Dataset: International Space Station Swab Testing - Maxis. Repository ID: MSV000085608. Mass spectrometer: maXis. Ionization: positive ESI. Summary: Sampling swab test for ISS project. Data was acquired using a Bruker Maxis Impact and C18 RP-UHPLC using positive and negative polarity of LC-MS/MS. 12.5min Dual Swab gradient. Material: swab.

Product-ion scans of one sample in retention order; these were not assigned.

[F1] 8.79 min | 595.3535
mz,I(rel)
279.1220,2.6
337.1079,13.0
391.2126,3.6
419.2216,2.9
463.1915,3.0
465.2191,8.2
481.2114,14.2
493.2702,4.0
494.2907,2.8
494.4238,7.6
495.4284,4.9
537.2767,23.8
538.2800,5.3
539.2903,10.5
540.2947,3.9
593.3380,100.0
595.3553,90.1

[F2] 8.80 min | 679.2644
mz,I(rel)
337.1095,46.8
338.1133,8.7
365.1413,100.0
366.1447,19.1
367.1463,2.1
676.4371,2.9
677.4504,9.5

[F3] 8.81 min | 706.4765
mz,I(rel)
115.0760,2.9
123.0833,2.6
133.1000,3.1
233.1786,2.6
243.1013,3.0
287.1494,4.2
309.2784,2.7
337.1076,6.4
345.1940,3.3
365.1395,78.4
366.1469,13.2
367.1352,3.4
540.4745,3.5
541.4735,14.7
542.4810,3.4
618.9279,2.6
652.0833,7.3
652.4191,3.5
661.9574,5.4
670.4756,5.9
670.9602,2.6
671.4696,3.0
702.9471,3.0
703.5305,9.3
704.4839,3.3
704.5421,4.5
706.4747,100.0

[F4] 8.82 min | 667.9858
mz,I(rel)
115.0746,61.5
117.0915,70.9
175.1387,38.6
327.1862,32.4
337.1187,27.4
365.1378,35.3
387.2434,57.2
389.2572,100.0
445.2899,43.8
447.2982,66.2
505.3402,81.9
563.3863,55.2
619.4024,32.1
621.4366,32.1
664.4628,48.0
665.4559,65.2
666.4000,28.6
666.4543,46.0

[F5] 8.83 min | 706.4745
mz,I(rel)
99.0815,2.3
115.0763,3.2
267.1294,1.8
337.1089,5.1
338.1059,1.9
365.1402,59.8
366.1470,11.6
367.1494,3.3
389.2567,2.3
523.4603,2.7
541.4703,5.1
640.1647,2.0
661.4597,7.6
661.9534,2.7
662.4699,1.9
669.4644,2.0
670.4581,4.8
670.9670,1.9
671.4722,2.4
702.9613,2.8
703.3851,4.3
703.4742,5.8
703.5319,11.3
704.3865,2.2
704.4548,2.3
704.5263,5.1
706.4750,100.0

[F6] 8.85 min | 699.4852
mz,I(rel)
117.0905,1.2
138.0932,0.7
156.1027,1.2
187.0957,0.7
223.0984,0.7
285.1027,0.8
337.1083,7.2
349.1888,2.4
365.1356,0.7
389.2532,1.0
459.3276,2.4
460.3351,1.0
505.3398,1.9
522.4648,1.7
540.4702,2.3
669.4488,1.2
670.4642,1.5
670.9603,0.8
671.4598,0.8
681.4350,1.0
695.9670,1.2
696.0994,4.1
696.4455,4.6
696.7724,4.6
697.1084,1.4
697.4614,2.7
697.7729,0.7
699.4849,100.0

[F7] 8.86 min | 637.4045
mz,I(rel)
117.0941,4.9
133.0863,5.2
144.0765,3.5
157.1219,3.4
177.1156,3.7
183.1083,3.0
243.1198,3.0
267.1284,3.2
295.1564,5.0
325.1407,3.5
325.2030,4.5
337.1096,10.2
338.1140,3.0
365.1402,3.4
445.2858,3.2
449.3178,4.1
463.2509,3.2
577.3654,3.2
617.8558,3.0
623.0632,3.3
633.4132,2.9
633.9262,43.0
634.3206,2.8
634.4286,31.5
634.9307,11.2
635.4180,13.6
635.4528,11.6
637.4047,100.0

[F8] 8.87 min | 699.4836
mz,I(rel)
117.0923,0.7
175.1348,0.7
186.1245,0.6
233.1768,0.6
337.1101,1.2
389.2550,0.6
447.2990,0.5
503.3206,0.6
505.3415,0.6
540.4724,0.7
563.3863,0.6
621.4053,0.5
695.9675,0.6
696.1080,1.2
696.4353,2.2
696.7736,1.4
697.4712,0.8
697.9622,0.6
699.4836,100.0

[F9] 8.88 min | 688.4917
mz,I(rel)
99.0840,17.4
115.0780,19.7
117.0930,100.0
175.1345,87.3
186.1261,23.6
197.0080,24.3
233.1775,42.0
255.1584,18.6
313.2018,30.2
331.2101,30.6
337.1117,21.8
371.2448,21.3
389.2545,57.3
390.2561,19.4
429.2858,20.9
447.2963,61.5
479.2695,48.4
497.2767,40.3
505.3381,41.6
506.3472,20.1
524.4739,18.6
563.3811,40.4
564.3796,17.8
621.4280,45.1
679.4700,37.9
680.4742,17.5
686.4549,35.6
686.9564,32.9

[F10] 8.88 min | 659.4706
mz,I(rel)
81.0337,10.0
97.0658,10.7
115.0767,52.0
116.0798,9.8
117.0919,14.8
157.1039,10.1
175.1342,13.0
197.1191,7.9
213.1128,11.6
227.1275,10.9
282.2789,8.0
311.1830,8.0
369.2326,7.6
383.2079,13.6
387.2397,16.5
389.2532,13.0
445.2805,24.3
447.2977,20.8
483.3681,9.9
505.3446,8.2
563.3763,15.3
637.4034,9.3
655.4357,9.3
655.9431,100.0
656.4422,83.7
656.9393,24.2
657.4409,11.4
657.4976,32.5

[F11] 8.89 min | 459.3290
mz,I(rel)
95.0853,3.4
109.1038,3.9
123.1177,4.3
159.1205,3.4
161.1310,3.9
163.1527,3.2
175.1520,3.7
227.1796,3.6
243.2207,3.2
381.3603,5.6
399.3692,3.4
409.3505,3.9
439.3535,4.5
456.3749,4.8
457.2862,8.0
457.3702,6.4
459.3280,100.0

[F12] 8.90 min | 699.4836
mz,I(rel)
117.0931,1.0
175.1337,0.7
311.2978,1.0
389.2542,0.6
447.2964,0.9
563.3839,0.6
696.4468,0.8
699.4835,100.0

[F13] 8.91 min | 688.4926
mz,I(rel)
81.0328,19.9
99.0816,19.1
115.0775,18.5
117.0927,100.0
157.1049,22.9
175.1355,57.0
186.1267,15.7
233.1775,32.5
291.2205,11.1
313.2013,35.4
331.2130,27.4
371.2446,19.0
389.2544,62.1
429.2860,12.2
447.2969,71.7
448.3003,15.1
479.2658,20.4
497.2768,12.6
505.3407,54.4
506.3431,16.9
563.3832,49.8
564.3823,14.9
621.4263,44.0
622.4285,16.7
679.4696,29.9
680.4715,16.8
686.4582,82.2
686.9584,70.7

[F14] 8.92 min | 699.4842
mz,I(rel)
117.0931,0.9
175.1353,0.8
447.2974,0.9
505.3399,0.6
563.3843,0.5
679.4657,0.5
699.4833,100.0

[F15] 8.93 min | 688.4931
mz,I(rel)
99.0819,14.4
115.0765,21.6
117.0927,96.7
157.1042,28.6
157.1207,14.6
175.1344,66.8
186.1246,18.1
233.1772,40.0
255.1586,14.3
313.2020,27.2
331.2120,31.9
371.2433,19.2
389.2535,69.1
390.2590,14.2
429.2856,13.1
447.2964,70.9
448.2988,19.7
505.3384,65.5
506.3441,20.3
563.3839,48.0
564.3870,18.2
619.4091,12.0
621.4232,47.6
622.4264,14.1
679.4669,40.8
680.4705,13.0
686.4558,100.0
686.9587,71.5

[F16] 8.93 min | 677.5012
mz,I(rel)
79.0664,6.5
87.0458,15.8
99.0814,18.4
101.0962,7.5
108.0872,32.2
115.0766,20.6
117.0926,46.5
118.0955,2.6
133.0882,4.6
137.1078,10.5
157.1239,19.3
158.1303,3.3
159.1391,3.6
166.1285,8.4
175.1351,30.9
176.1361,5.6
233.1760,19.4
251.1844,3.4
291.2176,5.6
309.2326,4.8
337.1071,53.9
338.1103,10.3
365.1388,100.0
366.1432,21.3
367.2738,6.2
632.4331,3.0
674.4363,3.3
675.4795,2.6

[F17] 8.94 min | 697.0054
mz,I(rel)
117.0934,100.0
157.1060,24.4
157.1221,22.6
175.1340,60.0
186.1252,44.2
233.1782,37.7
291.2175,18.4
313.2031,28.9
331.2146,27.1
389.2550,62.9
445.2787,21.3
447.2970,87.0
448.3026,23.5
487.3297,17.9
505.3399,86.2
506.3419,19.8
563.3814,84.1
564.3904,31.5
603.4161,17.5
621.4201,59.6
679.4659,53.3
680.4604,21.2
693.4945,18.7
695.4603,40.3

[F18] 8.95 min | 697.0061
mz,I(rel)
81.0334,22.9
115.0762,16.6
117.0925,100.0
157.1042,29.5
157.1230,16.5
175.1355,62.0
186.1259,19.4
233.1785,31.2
255.1573,16.3
313.1996,39.4
331.2130,25.8
337.1092,26.1
389.2554,61.1
447.2964,98.6
448.3023,15.1
503.3204,14.9
505.3405,87.5
563.3823,44.7
564.3844,14.7
621.4182,38.6
622.4294,17.6
679.4625,37.9
680.4675,15.0
693.4762,19.1
694.4700,21.9
695.4796,25.3

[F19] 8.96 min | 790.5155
mz,I(rel)
71.0869,0.8
121.0696,0.9
133.0893,2.9
144.0788,0.6
163.1118,0.7
177.1155,2.0
184.8920,1.1
188.1095,0.9
291.2351,1.2
337.1034,1.4
365.1418,1.3
407.2129,0.8
463.2551,0.7
577.3796,0.7
699.4836,0.9
708.4825,0.9
729.4268,0.6
748.5211,0.7
787.5279,1.4
788.0399,1.8
788.2067,0.6
788.4944,0.8
788.5345,1.7
788.8891,0.7
790.5132,100.0

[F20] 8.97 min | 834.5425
mz,I(rel)
89.0629,1.2
127.1496,0.6
133.0880,4.0
144.0788,3.1
166.0915,1.2
177.1138,2.1
201.1103,0.6
210.1217,1.4
273.2219,0.6
291.2370,0.7
337.1100,0.6
365.1426,1.2
377.2523,0.8
577.3845,1.2
577.5291,0.6
623.4063,0.6
746.4750,0.9
746.9919,1.5
747.4910,0.7
752.9888,0.7
768.5134,1.0
791.0182,0.7
831.5433,0.6
831.5811,0.6
832.0571,0.8
832.5361,1.1
832.5818,1.1
834.5389,100.0

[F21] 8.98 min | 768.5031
mz,I(rel)
89.0614,2.4
105.0695,0.6
117.0919,0.8
121.0647,0.6
133.0894,3.1
144.0800,0.8
149.0981,0.7
155.1042,1.1
177.1141,1.0
188.1064,0.9
242.8474,0.7
271.1569,0.5
275.2359,0.6
331.1743,0.6
337.1091,0.7
338.1178,0.7
365.1354,0.7
417.3709,0.6
417.4002,0.6
489.3199,0.6
621.4012,0.7
699.4777,1.3
699.9819,1.4
765.5260,2.1
766.0279,1.2
766.5225,1.0
766.8493,0.6
768.5007,100.0

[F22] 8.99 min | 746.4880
mz,I(rel)
89.0608,1.3
115.0781,1.1
124.0813,1.0
133.0876,2.7
154.0874,1.8
172.0969,0.9
177.1124,1.5
186.1256,0.8
188.1033,1.0
291.2299,1.6
337.1100,1.4
365.1429,1.3
438.2946,0.8
445.1851,0.8
505.3421,1.1
506.3583,1.0
566.4796,1.4
568.4880,0.9
664.4440,0.8
698.4771,4.1
698.9729,3.1
699.4684,1.9
699.9841,0.8
743.5271,1.3
743.9872,1.1
744.5023,1.4
744.8511,15.7
746.4869,100.0

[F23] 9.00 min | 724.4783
mz,I(rel)
87.0463,1.5
89.0627,2.1
99.0817,1.6
117.0933,3.4
131.0720,1.5
133.0860,2.2
157.1250,1.7
175.1337,2.9
177.1159,2.6
222.1354,1.2
227.1284,1.0
233.0822,1.1
287.1469,1.0
331.2119,0.9
337.1011,1.1
365.1436,1.2
397.2126,0.9
447.3006,0.9
483.3732,1.4
698.4819,2.0
699.4825,2.7
699.9791,1.2
700.4764,1.2
720.9880,1.0
721.3856,1.0
721.4800,2.6
722.4910,1.9
724.4727,100.0

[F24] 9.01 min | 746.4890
mz,I(rel)
87.0438,0.7
89.0613,1.1
117.0935,1.0
131.0721,0.8
133.0882,3.4
142.0889,1.0
144.0787,1.4
154.0868,0.6
155.1004,0.6
166.0951,0.7
177.1146,1.1
291.2331,0.9
337.1034,0.7
409.2676,0.7
417.3726,0.6
438.2932,0.7
447.2937,0.8
568.5062,1.3
698.4787,1.7
698.9774,2.0
699.4821,0.8
737.5067,0.9
743.0251,0.7
743.4878,0.6
744.0150,1.4
744.5215,1.9
744.8510,18.4
746.4861,100.0

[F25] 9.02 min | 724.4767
mz,I(rel)
87.0472,0.8
89.0620,1.4
99.0829,1.2
115.0767,1.8
117.0929,6.1
124.0812,1.1
131.0724,2.1
133.0879,2.6
137.1040,0.9
149.0964,0.9
155.1049,0.8
175.1324,2.3
177.1165,2.5
186.1219,0.9
188.1007,0.8
221.1416,1.0
233.1752,1.1
291.2390,0.8
337.1049,1.7
365.1459,1.1
447.2980,0.8
449.3388,0.9
505.3365,0.9
699.4826,2.0
721.4876,3.0
721.9970,1.1
722.5012,1.2
724.4727,100.0

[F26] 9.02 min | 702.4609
mz,I(rel)
698.9761,22.4
699.4828,100.0
699.9857,72.8
700.4866,32.1
702.4595,25.0

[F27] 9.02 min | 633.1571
mz,I(rel)
115.0782,3.1
223.0684,9.6
224.0649,3.9
225.0472,3.6
226.0503,3.0
281.0529,4.5
283.0548,4.4
285.0152,4.7
287.0051,3.1
299.0585,3.6
300.0664,2.9
301.0619,5.0
337.1083,4.0
355.0747,9.4
356.0736,13.1
357.0704,10.4
358.0718,8.3
361.0308,3.6
365.1439,4.0
372.1086,3.3
373.1007,4.8
447.2965,3.1
494.4142,3.4
579.0356,2.8
630.4177,3.1
631.3880,6.6
631.4884,7.7
633.1552,100.0

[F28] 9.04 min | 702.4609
mz,I(rel)
365.1413,3.9
698.4758,2.4
698.9764,32.2
699.4825,100.0
699.9852,76.4
700.4867,33.5
702.4599,53.2

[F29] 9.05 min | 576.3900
mz,I(rel)
89.0642,1.5
133.0872,1.4
166.0928,1.4
209.0836,1.8
233.0802,1.9
261.1119,5.2
337.1092,7.1
349.1494,1.4
365.1400,7.3
573.1776,1.5
573.4359,2.2
574.3905,2.3
574.8865,1.7
576.3901,100.0

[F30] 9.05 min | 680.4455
mz,I(rel)
87.0441,1.6
89.0625,1.5
101.0964,1.5
108.0869,3.0
115.0780,2.3
117.0926,6.0
175.1345,2.3
337.1083,36.7
338.1111,8.7
365.1405,72.9
366.1434,17.4
367.1449,2.7
632.4334,1.6
661.4620,2.8
661.9598,2.2
677.4521,22.9
677.9531,15.7
678.4527,10.0
680.4464,100.0

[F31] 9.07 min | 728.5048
mz,I(rel)
99.0821,0.7
108.0872,0.7
117.0934,1.8
157.1045,0.6
157.1243,0.5
175.1344,1.2
186.1248,0.7
233.1770,1.1
389.2561,1.3
429.2910,0.5
447.3001,0.9
505.3356,0.6
563.3824,1.1
621.4283,0.5
679.4705,0.8
702.4621,0.9
724.4755,0.9
724.9762,17.4
725.4766,14.1
725.9799,5.3
726.4791,1.4
728.5052,100.0

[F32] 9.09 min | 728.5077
mz,I(rel)
117.0929,1.0
157.1030,0.6
157.1239,0.5
175.1348,0.9
186.1257,0.5
233.1773,0.6
389.2554,1.0
447.2975,1.0
505.3386,0.7
563.3810,0.7
621.4224,0.7
679.4729,0.6
724.4717,0.6
724.9775,9.9
725.4788,6.3
725.9822,2.4
726.4870,1.1
728.5063,100.0

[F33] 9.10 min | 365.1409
mz,I(rel)
105.0355,5.8
149.0302,4.3
243.0991,13.5
365.1402,100.0

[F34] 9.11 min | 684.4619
mz,I(rel)
87.0461,1.3
115.0772,1.7
117.0923,1.2
175.1354,0.6
331.2181,0.7
337.1082,0.8
338.1091,0.7
365.1387,1.0
366.1424,1.5
367.1469,0.9
389.2569,0.7
447.2951,1.5
505.3422,0.8
632.4437,0.9
658.4329,1.3
658.9360,0.7
661.4557,5.8
661.9681,5.1
662.4700,1.2
662.9660,1.3
679.4806,0.6
680.4517,1.5
680.9492,25.2
681.4525,21.2
681.9503,6.3
682.4553,2.1
682.9554,0.8
684.4614,100.0

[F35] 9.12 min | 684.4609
mz,I(rel)
87.0469,1.0
115.0770,0.7
117.0914,0.7
156.0959,0.6
177.1158,0.6
295.0151,0.8
313.0177,0.7
338.1099,1.0
365.1380,1.5
366.1419,1.5
387.2354,0.7
389.2513,0.7
447.3036,0.7
632.4397,0.9
658.4344,1.7
659.4498,0.7
661.4578,6.1
661.9619,4.7
662.4564,1.4
679.4692,0.6
680.4528,2.3
680.9492,30.4
681.4530,22.6
681.9490,6.8
682.4673,1.4
684.4603,100.0

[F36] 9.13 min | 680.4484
mz,I(rel)
87.0459,2.3
133.0873,2.4
337.1089,28.1
338.1139,5.3
365.1404,52.5
366.1423,11.9
367.1483,1.5
621.4221,1.3
661.4581,4.7
661.9661,4.7
677.4529,3.4
677.9589,3.3
678.4525,1.3
678.6165,1.1
680.4485,100.0

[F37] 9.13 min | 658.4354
mz,I(rel)
87.0452,1.4
117.0927,0.8
165.0912,0.8
177.1139,0.8
264.2719,2.5
265.2599,1.7
270.2858,0.7
271.1588,0.9
282.2847,4.7
283.2802,0.9
300.2932,2.7
301.2945,0.7
337.1081,1.0
419.2301,0.8
532.2948,1.0
620.5959,1.8
621.6094,1.2
638.6158,4.1
639.6196,3.1
640.6304,0.8
655.3755,0.7
655.4813,1.7
655.9422,1.3
656.4643,1.3
656.5185,0.8
656.6248,1.2
656.7533,0.7
658.4343,100.0

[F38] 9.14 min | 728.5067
mz,I(rel)
117.0923,1.0
175.1339,0.9
331.2137,0.5
389.2547,0.8
447.2983,1.0
505.3412,0.8
563.3855,0.8
724.9758,2.4
725.4781,1.9
725.9830,0.7
728.5062,100.0

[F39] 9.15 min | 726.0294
mz,I(rel)
87.0453,4.4
99.0827,6.2
115.0769,6.6
117.0925,22.6
157.1051,7.9
157.1233,7.8
175.1356,14.2
186.1253,13.2
233.1777,6.7
244.1671,4.3
313.2041,5.5
331.2141,6.8
371.2451,4.7
389.2571,16.9
445.2837,4.7
447.2991,20.4
448.3024,5.6
505.3410,15.6
506.3441,5.0
563.3839,19.2
621.4255,12.8
679.4710,10.8
680.4794,4.9
723.4045,13.6
724.4060,8.2
724.4757,100.0

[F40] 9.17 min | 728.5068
mz,I(rel)
117.0920,1.0
175.1356,0.7
389.2543,0.7
447.2970,0.8
505.3426,1.0
563.3832,0.7
621.4237,0.6
724.9758,1.6
725.4792,1.1
725.9734,0.6
728.5059,100.0

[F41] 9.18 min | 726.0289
mz,I(rel)
87.0470,7.7
99.0827,7.5
108.0876,5.8
115.0767,14.8
117.0922,26.4
157.1058,8.7
157.1243,7.8
175.1337,23.7
186.1255,7.3
233.1770,11.3
291.2201,5.4
313.2007,7.0
331.2130,9.2
337.1092,12.2
389.2564,19.4
445.2928,5.0
447.2997,27.4
448.3026,8.0
503.3300,7.4
505.3429,20.5
563.3815,15.4
564.3914,7.7
621.4226,11.0
677.4610,5.4
679.4662,10.1
723.4078,19.3
724.4756,100.0

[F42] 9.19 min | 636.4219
mz,I(rel)
121.0639,0.9
144.0811,0.8
169.0874,0.8
297.1369,0.9
325.2038,1.3
337.1075,3.1
338.1033,0.9
361.1965,1.1
405.2165,0.8
449.2383,0.8
463.2455,0.9
633.1506,1.5
633.4365,3.0
634.1586,1.2
636.4209,100.0

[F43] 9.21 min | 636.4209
mz,I(rel)
85.1047,1.3
124.0834,1.1
133.0874,1.8
147.1228,1.4
237.1125,1.3
309.1449,1.2
325.1950,1.8
331.1823,1.2
337.1059,2.0
361.1842,1.5
573.3475,1.8
633.1502,2.7
633.4471,5.4
633.9487,1.7
634.1479,2.2
634.4460,2.1
634.7561,2.2
636.4208,100.0

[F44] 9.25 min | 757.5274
mz,I(rel)
115.0755,0.6
117.0929,1.0
175.1332,0.5
186.1263,0.8
365.1413,0.8
389.2577,1.0
447.2987,1.3
505.3452,0.7
563.3860,0.6
679.4739,0.7
728.4979,0.7
729.0093,0.6
754.0003,1.2
754.5028,2.0
754.9947,0.6
755.5089,0.8
757.5261,100.0

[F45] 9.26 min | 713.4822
mz,I(rel)
115.0763,3.9
117.0928,1.6
233.1759,1.2
255.1597,1.1
311.1860,1.1
313.2023,1.2
329.1960,0.9
331.2139,1.3
387.2393,1.4
389.2574,2.3
445.2792,1.3
447.2977,2.7
448.2972,1.1
503.3270,1.0
505.3376,1.4
563.3787,1.5
619.4138,0.9
621.4368,1.3
661.4648,0.9
679.4700,1.5
690.4799,4.6
690.9830,3.5
691.4821,1.7
691.9860,1.1
709.9750,1.7
710.4260,5.6
711.4268,2.0
713.4814,100.0

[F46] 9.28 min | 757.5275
mz,I(rel)
117.0921,0.7
175.1341,0.5
186.1241,0.6
389.2536,0.8
447.2959,0.8
505.3401,0.8
563.3832,0.6
621.4243,0.8
753.9996,0.5
754.5081,0.9
757.5269,100.0

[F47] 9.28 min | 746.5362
mz,I(rel)
99.0827,11.8
115.0771,14.4
117.0924,73.4
157.1051,25.1
157.1222,23.5
175.1348,47.9
186.1252,20.1
233.1771,29.6
313.2026,26.2
331.2126,32.0
371.2444,11.3
389.2543,57.6
390.2581,11.7
429.2883,11.3
447.2971,90.3
448.3006,18.8
503.3240,12.2
505.3393,59.0
506.3434,16.9
563.3810,50.8
564.3901,14.9
621.4240,43.1
622.4263,17.7
679.4664,37.5
680.4716,12.1
737.5115,31.8
738.5151,11.8
744.8508,100.0

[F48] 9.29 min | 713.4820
mz,I(rel)
87.0455,1.1
115.0769,1.1
117.0916,1.0
157.1243,0.6
175.1325,1.1
313.2077,0.6
329.2010,0.5
387.2390,0.9
389.2513,1.8
445.2794,1.0
447.2960,1.1
503.3274,1.1
563.3803,0.6
621.4319,1.5
661.4598,1.0
679.4606,0.7
690.4788,5.3
690.9761,3.8
691.4847,1.6
691.9841,0.7
709.9684,1.6
710.4263,1.8
710.4744,1.7
710.9683,0.6
711.4205,0.6
713.4816,100.0

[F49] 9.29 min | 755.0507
mz,I(rel)
81.0312,22.4
99.0827,21.6
115.0765,23.7
117.0920,65.5
157.1042,45.0
157.1229,27.5
175.1337,69.8
186.1260,47.2
215.1477,22.0
233.1795,30.9
255.1608,18.7
313.2038,24.5
331.2145,25.1
387.2407,19.2
389.2548,70.7
447.2997,96.8
503.3241,21.0
505.3391,82.0
506.3420,20.0
563.3805,100.0
564.3918,20.4
621.4211,55.4
622.4271,27.3
679.4728,36.0
680.4738,24.0
737.5122,36.9
738.5143,24.4
753.4951,70.4

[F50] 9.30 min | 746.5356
mz,I(rel)
99.0821,20.2
115.0772,22.1
117.0926,80.6
157.1047,21.2
157.1229,23.5
175.1347,71.1
186.1260,21.8
233.1761,33.7
313.2016,30.0
331.2117,28.1
371.2442,18.9
389.2555,82.1
390.2604,21.4
445.2816,18.3
447.2985,100.0
448.3007,21.6
503.3230,14.6
505.3405,75.0
506.3438,21.6
563.3830,63.4
564.3881,17.7
621.4258,59.7
622.4261,20.5
679.4680,51.7
680.4701,17.7
737.5103,34.4
738.5123,15.8
744.8499,64.4

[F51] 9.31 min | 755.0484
mz,I(rel)
99.0829,30.0
115.0772,20.5
117.0929,81.9
157.1046,42.9
157.1244,31.2
175.1348,100.0
186.1248,59.7
215.1469,23.7
233.1767,50.2
313.2019,33.3
331.2134,39.9
371.2421,20.6
389.2545,72.5
447.2975,91.4
448.3040,28.0
503.3222,14.5
505.3403,89.5
506.3445,21.9
563.3803,78.8
564.3875,22.8
619.4086,17.4
621.4255,48.6
622.4253,15.3
679.4648,60.4
680.4739,29.9
737.5119,42.0
738.5070,20.1
753.4919,50.8
